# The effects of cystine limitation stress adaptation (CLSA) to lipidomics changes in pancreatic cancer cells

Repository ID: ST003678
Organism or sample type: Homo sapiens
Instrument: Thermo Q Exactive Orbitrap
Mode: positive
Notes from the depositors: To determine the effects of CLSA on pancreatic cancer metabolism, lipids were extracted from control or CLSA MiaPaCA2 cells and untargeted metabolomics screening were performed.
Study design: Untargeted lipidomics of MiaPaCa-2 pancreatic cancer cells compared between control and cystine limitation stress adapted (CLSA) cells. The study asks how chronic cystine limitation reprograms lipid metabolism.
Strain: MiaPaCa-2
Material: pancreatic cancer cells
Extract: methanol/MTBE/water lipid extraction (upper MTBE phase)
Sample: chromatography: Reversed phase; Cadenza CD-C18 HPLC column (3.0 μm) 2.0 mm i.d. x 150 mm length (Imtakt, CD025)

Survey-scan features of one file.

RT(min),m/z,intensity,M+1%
30.02,808.7909,3.7e6,60
30.02,804.7592,2.6e6,71
30.02,1030.9686,2.3e6,96
30.02,934.9182,2.2e6,49
30.02,194.1540,2.2e6,-
30.02,950.9076,2.1e6,48
30.02,1117.0741,8.2e5,-
30.02,364.2567,7.8e5,-
30.06,894.8855,3.1e6,60
30.06,1045.0292,3.0e6,75
30.06,978.9795,3.0e6,74
30.06,1115.0664,2.0e6,-
30.06,947.8812,1.5e6,-
30.06,921.8663,1.2e6,-
30.06,1000.9618,1.1e6,51
30.06,192.1748,9.1e5,-
30.06,930.8472,8.1e5,-
30.06,188.2284,7.6e5,-
30.06,949.8956,7.3e5,-
30.06,1085.0566,7.2e5,-
30.06,166.1591,6.6e5,-
30.06,864.8020,5.9e5,-
30.10,1155.0992,1.4e6,-
30.10,1072.0049,1.0e6,-
30.10,184.2061,1.0e6,-
30.10,196.2061,8.6e5,-
30.10,944.8628,7.7e5,-
30.10,893.8350,6.4e5,-
30.10,984.8930,5.4e5,-
30.10,228.2516,4.7e5,-
30.10,386.2903,4.2e5,-
30.10,504.4265,4.0e5,-
30.15,1004.9542,4.1e6,76
30.15,1006.9696,4.0e6,62
30.15,1090.0555,2.8e6,-
30.15,146.1539,6.0e5,-
30.15,367.3358,5.6e5,-
30.15,444.2956,4.9e5,-
30.15,846.7544,4.0e5,-
30.15,472.4364,3.7e5,-
30.18,1044.9871,5.6e6,87
30.18,1019.0112,4.4e6,91
30.18,1129.0830,3.5e6,92
30.18,792.7588,2.7e6,69
30.18,1116.0707,1.7e6,-
30.18,227.2117,9.1e5,-
30.18,171.1855,6.1e5,-
30.18,506.4207,6.1e5,-
30.18,922.8740,5.4e5,-
30.18,521.4403,4.1e5,-
30.22,946.8784,1.5e6,-
30.22,199.1886,1.1e6,-
30.22,726.7125,1.0e6,-
30.22,1331.2478,9.3e5,-
30.22,903.8207,9.0e5,-
30.22,919.8510,8.1e5,-
30.22,460.2906,5.4e5,-
30.22,931.8506,5.1e5,-
30.22,853.8028,3.7e5,-
30.22,494.3327,3.5e5,-
30.26,920.8624,1.4e6,-
30.26,241.2638,1.2e6,-
30.26,142.1590,1.1e6,-
30.26,493.4085,7.8e5,-
30.26,875.7896,6.9e5,-
30.26,901.8042,4.5e5,-
30.26,716.6333,4.2e5,-
30.26,388.3422,4.2e5,-
30.26,970.8790,3.8e5,-
30.26,895.8508,3.7e5,-
30.26,490.3013,3.5e5,-
30.30,1089.0509,3.7e6,-
30.30,1061.0187,1.9e6,-
30.30,1091.0577,1.0e6,-
30.30,164.1435,8.6e5,-
30.30,465.3770,8.4e5,-
30.30,478.3380,3.7e5,-
30.30,504.3174,3.5e5,-
30.30,358.2226,3.4e5,-
30.34,170.1539,5.6e6,-
30.34,962.9497,1.0e6,-
30.34,196.1697,9.2e5,-
30.34,314.2691,4.4e5,-
30.34,422.3264,4.1e5,-
30.38,166.1227,2.6e6,-
30.38,922.9162,2.2e6,61
30.38,1007.0105,2.1e6,77
30.38,890.8684,1.5e6,74
30.38,993.9992,1.1e6,-
30.38,876.8515,9.4e5,69
30.38,992.9952,8.5e5,-
30.38,241.2275,8.3e5,-
30.38,974.9085,7.5e5,56
30.38,1002.9790,7.3e5,-
30.38,1099.0352,6.3e5,-
30.38,1184.1327,5.7e5,-
30.42,822.8064,5.6e6,69
30.42,836.8215,4.7e6,72
30.42,821.7861,1.0e6,-
30.42,1087.0727,5.9e5,-
